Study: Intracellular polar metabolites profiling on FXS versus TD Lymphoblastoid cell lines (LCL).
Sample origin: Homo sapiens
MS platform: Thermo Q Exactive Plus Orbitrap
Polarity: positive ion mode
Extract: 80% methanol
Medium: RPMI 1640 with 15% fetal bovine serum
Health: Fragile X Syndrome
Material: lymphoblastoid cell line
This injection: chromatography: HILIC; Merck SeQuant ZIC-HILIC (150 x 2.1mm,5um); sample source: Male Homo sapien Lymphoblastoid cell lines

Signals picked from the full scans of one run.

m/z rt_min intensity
342.227 2.05 2.0e5
431.206 2.05 2.0e5
705.525 2.05 1.9e5
346.259 2.05 1.9e5
327.216 2.05 1.9e5
84.620 2.05 1.9e5
99.044 2.05 1.6e5
251.164 2.05 1.6e5
213.148 2.05 1.5e5
277.216 2.05 1.5e5
283.201 2.05 1.5e5
374.253 2.05 1.5e5
797.587 2.05 1.5e5
374.290 2.05 1.4e5
304.175 2.05 1.4e5
153.091 2.05 1.2e5
486.285 2.05 1.2e5
326.196 2.05 1.2e5
227.164 2.05 1.0e5
78.504 2.05 1.0e5
701.558 2.08 3.2e5
163.075 2.08 3.0e5
95.086 2.08 2.8e5
419.169 2.08 2.6e5
300.217 2.08 2.4e5
287.221 2.08 2.4e5
239.128 2.08 2.4e5
101.060 2.08 2.2e5
181.122 2.08 2.2e5
123.117 2.08 2.2e5
184.073 2.08 2.1e5
297.169 2.08 2.1e5
183.078 2.08 2.1e5
257.175 2.08 1.9e5
239.164 2.08 1.9e5
488.301 2.08 1.8e5
392.227 2.08 1.8e5
293.211 2.08 1.8e5
223.169 2.08 1.7e5
193.159 2.08 1.7e5
288.253 2.08 1.7e5
325.200 2.08 1.5e5
244.154 2.08 1.5e5
139.075 2.08 1.3e5
149.133 2.08 1.2e5
318.227 2.08 1.1e5
109.101 2.10 4.0e5
298.186 2.10 4.0e5
401.159 2.10 3.7e5
251.200 2.10 3.1e5
274.165 2.10 3.0e5
111.081 2.10 2.6e5
769.592 2.10 2.2e5
235.154 2.10 2.1e5
193.122 2.10 2.0e5
237.133 2.10 2.0e5
288.180 2.10 2.0e5
798.599 2.10 1.9e5
290.196 2.10 1.9e5
81.618 2.10 1.9e5
320.206 2.10 1.8e5
185.117 2.10 1.8e5
227.127 2.10 1.8e5
78.175 2.10 1.7e5
211.169 2.10 1.6e5
246.170 2.10 1.6e5
273.253 2.10 1.6e5
364.232 2.10 1.3e5
109.065 2.10 1.2e5
771.571 2.10 1.2e5
717.590 2.10 1.1e5
821.623 2.10 1.1e5
448.232 2.13 3.9e5
205.155 2.13 3.8e5
230.175 2.13 3.3e5
97.065 2.13 3.3e5
121.101 2.13 3.0e5
71.051 2.13 2.7e5
285.169 2.13 2.6e5
214.180 2.13 2.4e5
692.558 2.13 2.1e5
139.112 2.13 2.1e5
352.196 2.13 2.0e5
241.143 2.13 1.7e5
197.153 2.13 1.6e5
111.044 2.13 1.4e5
125.096 2.13 1.4e5
790.560 2.13 1.4e5
262.165 2.13 1.2e5
161.128 2.15 3.5e5
243.159 2.15 2.5e5
272.131 2.15 2.4e5
155.107 2.15 1.9e5
800.615 2.15 1.8e5
334.222 2.15 1.6e5
378.248 2.15 1.4e5
689.559 2.15 1.4e5
327.180 2.15 1.2e5
85.065 2.15 1.2e5
331.175 2.17 4.1e5
